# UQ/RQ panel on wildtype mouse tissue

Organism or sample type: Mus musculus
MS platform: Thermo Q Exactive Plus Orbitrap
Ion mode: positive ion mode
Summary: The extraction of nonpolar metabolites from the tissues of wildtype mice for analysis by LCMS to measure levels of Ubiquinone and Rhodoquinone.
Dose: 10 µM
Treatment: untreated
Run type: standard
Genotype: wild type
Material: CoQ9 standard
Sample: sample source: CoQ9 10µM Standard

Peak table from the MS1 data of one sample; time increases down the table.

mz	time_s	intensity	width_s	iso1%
834.7	364	8.9e3	12	-
843.7	364	7.9e3	17	-
628.5	365	2.6e4	10	-
654.6	365	1.6e4	6	-
696.6	365	1.2e4	6	-
751.5	365	9.5e3	3	-
608.6	365	8.2e3	8	56
829.6	365	8.1e3	11	-
688.5	365	1.8e4	12	-
760.6	365	1.0e4	8	-
700.5	365	9.5e3	12	-
719.5	365	8.1e3	33	-
981.3	367	9.2e3	9	-
626.6	367	1.4e4	11	49
774.6	367	1.3e4	5	-
743.6	367	9.8e3	6	-
816.6	367	7.2e3	17	-
676.5	367	7.0e3	19	-
656.5	368	1.1e4	7	-
608.6	368	8.6e3	5	-
692.6	368	8.4e3	24	-
684.6	368	7.6e3	17	-
860.7	368	7.6e3	6	-
670.6	368	1.1e4	7	-
845.6	369	8.8e3	11	-
752.5	370	2.2e4	4	-
714.7	370	1.4e4	7	-
976.8	370	8.7e3	4	-
961.7	370	8.0e3	6	-
717.5	370	7.8e3	12	-
636.6	370	2.6e4	15	-
698.8	370	1.2e4	11	-
688.5	371	1.8e4	4	-
751.5	371	1.1e4	9	-
667.6	371	1.1e4	10	-
624.6	371	9.8e3	5	-
610.2	371	9.8e3	25	-
743.5	371	8.8e3	16	-
764.6	371	8.7e3	26	-
983.3	371	8.6e3	9	-
656.5	372	9.6e3	7	-
781.6	372	8.3e3	6	-
746.7	372	7.1e3	6	-
655.6	372	1.2e4	36	-
831.6	373	7.1e3	10	-
600.5	373	1.5e4	3	-
624.6	373	1.3e4	4	-
659.5	373	1.2e4	15	-
864.7	373	1.0e4	47	-
962.7	373	7.9e3	14	-
654.6	374	2.2e4	12	-
639.6	374	1.4e4	4	-
608.6	374	1.1e4	10	-
752.5	375	1.8e4	6	-
621.5	375	2.2e4	6	-
667.6	375	1.1e4	18	-
971.7	375	9.0e3	5	-
803.6	375	7.9e3	25	-
820.6	375	7.0e3	12	-
898.8	376	3.0e4	81	-
628.5	376	2.5e4	7	65
657.5	376	1.7e4	6	-
646.8	376	1.5e4	6	-
645.5	376	1.4e4	5	-
673.5	376	1.4e4	44	-
675.5	376	1.2e4	15	-
626.6	376	1.2e4	7	-
646.5	376	1.1e4	5	-
954.7	376	1.1e4	20	-
758.6	376	1.0e4	10	-
782.7	376	9.4e3	4	-
942.7	376	8.8e3	58	-
849.6	376	8.5e3	17	-
821.6	376	7.8e3	7	-
766.5	376	2.2e4	12	-
630.8	376	2.1e4	29	-
694.6	376	2.0e4	20	58
614.8	376	1.8e4	7	-
698.8	376	1.7e4	4	-
850.7	376	1.4e4	9	-
604.4	376	1.1e4	7	-
743.6	376	9.3e3	10	-
609.6	376	8.7e3	24	-
957.7	376	7.5e3	11	-
857.7	377	1.4e4	12	-
625.6	377	9.0e3	10	-
653.5	377	7.6e3	20	-
696.7	378	2.5e4	6	52
646.8	378	1.8e4	6	-
682.8	378	1.5e4	14	-
618.6	378	1.2e4	16	-
656.5	378	1.2e4	7	-
742.6	378	1.1e4	11	-
615.5	378	9.9e3	32	-
662.7	378	9.8e3	16	-
959.7	378	9.1e3	4	-
861.6	378	8.9e3	11	-
643.5	378	8.2e3	15	-
830.6	378	8.1e3	19	-
826.6	378	7.9e3	5	-
854.6	378	7.2e3	12	-
972.7	378	7.1e3	6	-
981.3	379	9.0e3	3	-
695.6	379	8.0e3	3	-
834.7	379	7.9e3	4	-
853.7	379	7.1e3	7	-
688.5	380	1.8e4	5	-
751.5	380	1.4e4	3	-
661.5	380	1.2e4	31	-
969.7	380	7.9e3	11	-
818.6	380	7.5e3	23	-
654.6	380	2.1e4	14	-
752.5	381	1.9e4	4	-
624.6	381	1.5e4	6	-
829.6	381	1.1e4	12	-
967.7	381	1.1e4	63	-
946.7	381	1.0e4	19	-
948.7	381	7.4e3	14	-
807.6	381	7.3e3	15	-
714.7	381	1.1e4	12	-
683.6	381	9.6e3	12	-
664.7	382	2.7e4	2	-
670.6	382	1.9e4	15	-
662.6	382	1.0e4	32	-
705.5	382	1.0e4	22	-
744.6	382	9.5e3	3	58
640.4	382	9.0e3	30	-
971.7	382	7.9e3	7	-
700.5	382	7.4e3	18	-
628.5	383	2.4e4	10	-
688.5	383	1.8e4	7	-
774.6	383	1.4e4	30	-
645.5	383	1.3e4	31	-
695.6	383	1.1e4	4	-
791.6	383	9.8e3	17	-
904.7	383	1.1e4	89	-
782.7	383	1.0e4	14	-
965.7	383	8.0e3	9	-
648.8	384	8.0e3	20	-
652.6	384	7.9e3	7	-
643.5	384	7.7e3	3	-
771.6	384	7.5e3	8	-
821.6	384	8.4e3	10	-
657.5	385	1.3e4	13	-
659.5	385	1.3e4	11	-
626.6	385	8.8e3	4	-
798.6	386	1.4e4	7	-
613.6	386	1.3e4	6	-
857.6	386	1.2e4	6	-
877.7	386	9.1e3	52	-
636.6	386	2.3e4	6	-
714.7	386	1.2e4	7	-
684.4	386	8.2e3	13	-
752.5	387	2.0e4	9	-
710.5	387	1.7e4	93	-
823.6	387	9.3e3	17	-
625.6	387	7.0e3	15	-
692.6	388	7.2e3	5	-
688.5	389	1.6e4	9	-
787.6	389	1.4e4	30	-
652.6	389	1.1e4	7	-
854.6	389	8.9e3	12	-
962.7	389	8.0e3	10	-
610.2	389	7.9e3	6	-
628.5	389	2.3e4	9	-
730.6	389	1.5e4	29	-
753.5	389	1.0e4	23	-
700.6	389	1.0e4	10	-
830.6	389	8.6e3	8	-
656.5	389	8.5e3	5	-
843.7	390	9.1e3	14	-
780.6	390	8.6e3	35	-
683.6	391	9.2e3	9	-
719.5	391	7.9e3	30	-
624.6	391	1.5e4	11	-
646.7	391	1.5e4	2	-
765.5	392	8.1e3	44	-
662.7	392	7.1e3	6	-
695.6	392	1.2e4	9	-
846.6	392	8.2e3	17	-
676.5	392	7.3e3	16	-
636.6	393	2.3e4	4	64
673.5	393	1.1e4	11	-
689.5	393	1.0e4	7	-
853.6	393	8.8e3	22	-
752.5	394	1.9e4	4	-
660.5	394	1.7e4	123	-
659.5	394	1.3e4	24	-
744.6	394	1.2e4	7	-
714.7	394	8.9e3	2	-
643.5	394	7.6e3	20	-
834.7	394	7.0e3	4	-
678.6	394	3.0e4	4	-
654.6	394	2.0e4	5	-
857.7	395	1.5e4	17	-
625.6	395	8.7e3	9	-
812.6	395	7.4e3	6	-
661.5	396	1.1e4	23	-
717.6	396	9.4e3	29	-
838.6	396	9.0e3	38	-
980.3	396	7.2e3	17	-
653.6	396	7.2e3	15	-
611.6	396	2.7e4	14	-
670.6	396	2.5e4	12	23
714.7	396	1.1e4	9	-
816.6	396	8.2e3	11	-
834.7	396	7.9e3	5	-
657.5	397	1.5e4	7	-
788.9	397	9.6e3	71	-
847.6	397	9.3e3	14	-
743.5	397	8.7e3	6	-
656.5	397	9.0e3	7	-
790.6	397	8.5e3	68	-
683.6	398	1.3e4	6	-
646.8	398	1.2e4	6	-
782.7	398	1.0e4	7	-
946.7	398	8.5e3	17	-
608.6	398	7.2e3	12	-
694.6	399	2.3e4	6	-
688.5	399	1.5e4	7	-
652.6	399	1.4e4	9	-
604.6	399	1.1e4	32	-
601.5	399	9.4e3	20	-
771.6	399	8.9e3	7	-
971.7	399	7.3e3	20	-
807.5	399	7.2e3	14	-
613.6	399	1.8e4	15	-
750.5	399	1.4e4	17	-
618.6	399	1.3e4	13	52
628.5	400	2.4e4	8	-
624.6	400	1.7e4	9	-
683.6	400	1.4e4	8	-
684.4	400	1.1e4	21	-
851.6	400	9.5e3	66	-
769.6	400	8.2e3	34	-
815.6	400	7.3e3	2	-
614.8	401	1.9e4	7	-
618.6	401	1.3e4	7	55
665.6	402	2.2e4	15	-
646.8	402	1.6e4	9	-
959.7	402	8.7e3	5	-
845.6	402	8.7e3	30	-
962.7	402	8.3e3	4	-
853.6	402	9.3e3	17	-
758.6	402	8.2e3	19	-
609.4	402	8.1e3	7	-
772.6	402	7.3e3	7	-
657.5	403	1.4e4	6	-
656.5	403	1.1e4	15	-
817.5	403	8.6e3	20	66
613.6	404	1.7e4	6	-
859.7	404	9.8e3	14	-
862.6	404	7.2e3	4	-
662.7	404	1.1e4	9	-
834.7	404	8.4e3	6	-
714.7	405	9.5e3	3	-
769.6	405	8.9e3	4	-
784.6	405	7.8e3	14	-
952.7	405	1.2e4	6	-
798.7	405	8.7e3	9	-
633.6	405	7.4e3	78	-
961.7	406	9.3e3	6	-
955.7	406	8.4e3	36	-
619.6	406	7.1e3	7	-
652.6	407	1.9e4	9	-
821.6	407	9.1e3	66	-
830.6	407	9.0e3	8	58
854.6	407	7.5e3	12	-
828.6	407	7.2e3	5	-
628.5	407	2.3e4	7	-
610.6	407	1.9e4	5	-
616.7	407	1.5e4	3	27
751.5	407	1.4e4	31	-
717.5	407	7.7e3	7	-
816.7	407	7.0e3	7	-
698.7	408	2.0e4	9	-
782.7	408	1.1e4	9	-
632.6	408	1.6e4	30	-
714.6	408	1.4e4	9	-
860.7	408	7.8e3	8	-
794.6	408	7.5e3	15	-
652.6	409	1.7e4	2	30
943.7	409	1.3e4	13	-
763.6	409	9.8e3	14	-
645.5	409	9.6e3	7	-
643.5	409	8.1e3	7	-
970.7	409	8.0e3	15	-
829.6	411	9.8e3	35	-
834.7	411	7.5e3	17	-
833.6	411	7.2e3	6	-
924.8	412	1.9e4	36	-
857.7	412	1.6e4	11	-
774.6	412	1.4e4	10	-
744.6	412	1.2e4	4	-
900.7	412	9.9e3	25	-
627.5	412	7.6e3	50	-
710.7	412	7.5e3	21	-
610.6	412	1.9e4	6	-
657.5	412	1.3e4	7	-
714.7	412	1.3e4	10	-
961.7	412	9.7e3	15	-
787.6	413	1.3e4	10	-
752.6	413	1.3e4	4	-
659.5	413	1.2e4	3	-
817.6	413	9.3e3	2	70
959.7	413	7.8e3	6	-
803.6	413	7.3e3	26	-
614.8	413	1.9e4	15	-
752.5	414	2.0e4	32	-
698.8	414	1.4e4	13	-
600.6	414	1.4e4	5	-
682.8	414	1.2e4	28	-
817.5	414	9.3e3	38	70
743.5	414	7.3e3	15	-
947.7	415	1.5e4	20	-
632.6	415	1.5e4	23	-
639.6	415	1.3e4	19	-
944.7	415	1.0e4	36	-
847.6	415	9.3e3	19	-
962.7	415	9.0e3	6	-
744.6	415	9.0e3	4	-
830.6	415	8.9e3	13	-
771.5	415	8.3e3	20	-
972.7	415	8.1e3	7	-
779.5	415	7.9e3	4	-
800.6	415	7.9e3	8	-
964.7	415	7.6e3	10	-
628.5	415	2.6e4	10	-
626.6	415	1.4e4	6	-
645.5	415	1.2e4	7	-
745.6	415	7.8e3	31	-
657.5	416	1.3e4	2	-
730.6	416	1.2e4	34	-
771.6	416	9.2e3	10	-
846.6	416	8.2e3	13	-
610.6	416	1.7e4	6	-
613.6	416	1.7e4	8	-
646.8	416	1.6e4	10	-
795.6	416	1.2e4	9	-
601.5	416	9.0e3	9	-
697.7	417	1.6e4	10	-
735.5	417	1.2e4	23	-
857.6	417	1.1e4	4	-
854.6	417	7.4e3	7	-
724.5	417	7.2e3	30	-
646.6	418	1.6e4	5	-
769.6	418	9.5e3	35	-
948.7	418	9.3e3	47	-
700.6	418	7.7e3	13	-
858.2	418	7.5e3	9	-
600.6	418	1.5e4	3	-
662.7	418	9.4e3	17	-
687.5	418	7.4e3	16	-
874.3	419	2.9e4	10	-
875.3	419	2.6e4	10	77
626.7	419	1.9e4	4	46
965.7	419	1.1e4	45	-
643.5	419	9.1e3	13	-
656.5	419	7.9e3	8	-
955.7	419	7.8e3	7	-
719.5	419	7.5e3	25	-
641.6	419	7.5e3	6	-
696.7	420	2.6e4	5	-
782.7	420	9.9e3	10	-
874.8	420	7.9e3	4	-
946.7	420	7.9e3	11	-
764.6	420	7.1e3	10	-
787.6	420	1.4e4	7	-
659.5	420	1.3e4	9	-
657.5	420	1.3e4	6	-
781.6	420	9.3e3	46	-
833.6	420	8.6e3	2	-
857.7	421	1.7e4	4	-
646.8	421	1.4e4	5	-
877.3	421	1.2e4	12	51
888.7	421	9.5e3	113	-
770.6	421	9.4e3	25	-
772.6	421	8.0e3	7	-
716.7	422	9.3e3	36	-
717.5	422	7.9e3	20	-
621.4	423	2.8e4	25	-
628.5	423	2.3e4	12	-
696.6	423	2.2e4	3	-
610.2	423	7.4e3	3	-
853.7	423	1.0e4	4	-
684.4	424	9.8e3	20	-
844.7	424	7.1e3	7	-
641.6	424	7.1e3	6	-
645.5	424	1.0e4	10	-
627.7	425	1.1e4	15	-
661.5	425	1.0e4	5	-
618.6	425	8.7e3	7	-
771.6	425	8.3e3	6	-
610.6	426	1.2e4	3	-
696.6	426	2.2e4	2	-
843.7	426	1.2e4	15	-
955.7	426	9.2e3	5	-
626.7	427	1.9e4	8	-
656.5	427	9.0e3	9	-
771.5	427	8.9e3	9	-
